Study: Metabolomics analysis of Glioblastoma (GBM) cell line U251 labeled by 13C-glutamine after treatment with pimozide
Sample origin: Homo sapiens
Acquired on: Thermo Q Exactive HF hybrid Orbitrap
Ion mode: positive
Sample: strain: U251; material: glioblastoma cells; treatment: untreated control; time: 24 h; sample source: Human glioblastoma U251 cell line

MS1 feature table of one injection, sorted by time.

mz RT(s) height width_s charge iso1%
262.128 169 4.1e5 15 - -
190.071 170 5.5e5 9 - -
213.073 170 1.8e5 8 - -
212.053 170 7.6e5 8 1 8
97.039 171 3.3e5 29 1 6
84.044 171 2.0e5 17 - -
84.081 171 3.4e5 33 - -
74.060 172 3.6e5 5 - -
226.180 173 1.8e5 17 1 15
244.190 174 2.5e5 19 - -
74.060 174 3.7e5 7 - -
90.976 178 1.8e5 24 - -
274.274 180 2.0e5 14 - -
74.060 181 3.6e5 3 - -
584.088 181 1.7e5 55 - -
242.641 181 2.8e5 23 - -
153.091 182 4.5e5 10 - -
107.085 182 3.2e5 9 - -
152.107 182 2.9e5 9 - -
124.112 182 8.4e5 9 1 9
135.080 182 1.7e5 9 - -
226.084 182 9.7e5 9 - -
125.096 182 4.0e5 9 - -
219.170 183 3.9e5 9 - -
74.060 183 3.5e5 1 - -
80.948 186 1.7e5 9 - -
202.180 188 7.3e5 18 1 13
229.154 190 2.2e5 15 - -
80.948 192 1.6e5 18 - -
218.138 193 2.3e5 22 1 13
608.088 193 6.5e5 69 - -
61.040 203 1.8e5 58 - -
74.060 204 3.6e5 105 - -
175.119 205 1.5e5 12 - -
69.045 205 4.3e5 1 - -
176.065 205 2.0e5 5 - -
630.068 205 1.8e5 74 - -
204.063 206 3.9e5 6 1 10
166.058 206 5.1e5 9 - -
222.112 206 2.1e5 176 - -
119.049 206 1.0e6 9 1 9
91.054 206 5.7e5 9 - -
95.049 206 4.5e5 8 - -
226.045 206 3.0e5 7 - -
147.044 206 9.6e5 9 - -
229.202 206 4.1e5 16 - -
121.064 206 1.7e5 8 - -
220.037 206 2.7e5 6 - -
137.079 206 4.5e5 9 - -
258.109 206 2.1e5 27 - -
550.411 206 1.9e5 7 1 40
147.112 206 1.5e5 10 - -
69.070 207 5.5e5 6 - -
69.045 207 4.6e5 4 - -
74.096 207 3.0e5 23 - -
453.171 208 4.8e5 7 - -
344.090 209 8.0e5 13 - -
503.150 209 4.7e5 7 1 21
366.040 209 4.7e5 13 - -
304.066 209 3.5e5 10 - -
388.022 209 2.5e5 15 - -
345.061 209 2.2e5 10 - -
360.032 209 2.7e5 9 - -
323.079 210 9.7e5 11 - -
61.028 210 6.1e5 27 - -
324.081 211 2.1e5 9 - -
69.045 212 4.4e5 14 - -
181.026 212 2.0e5 17 - -
84.044 212 1.7e5 83 - -
61.028 212 4.8e5 1 - -
158.154 214 4.1e5 17 - -
190.071 214 4.0e5 11 - -
212.053 214 6.8e5 11 - -
121.039 215 1.6e5 13 - -
74.096 216 2.6e5 6 - -
139.050 217 1.7e5 14 - -
84.081 221 3.4e5 31 - -
174.112 221 1.8e5 15 - -
138.066 221 4.3e5 11 1 7
196.094 224 2.0e5 12 - -
152.070 224 1.0e6 12 - -
134.060 225 1.8e5 11 - -
305.097 225 2.7e5 9 - -
248.149 226 1.8e5 13 - -
419.315 227 4.2e5 117 - -
176.065 227 3.9e5 13 - -
74.096 227 2.7e5 24 - -
69.045 231 4.3e5 8 - -
262.128 234 4.9e5 12 - -
69.045 235 4.3e5 2 - -
69.070 236 4.5e5 9 - -
550.410 236 1.6e5 17 1 39
332.188 237 4.6e5 9 - -
354.133 237 5.1e5 13 - -
185.165 237 4.4e5 20 - -
69.045 238 4.1e5 2 - -
144.982 238 2.7e5 72 - -
432.235 238 2.0e5 40 - -
69.045 239 4.0e5 1 - -
226.084 240 2.9e5 8 - -
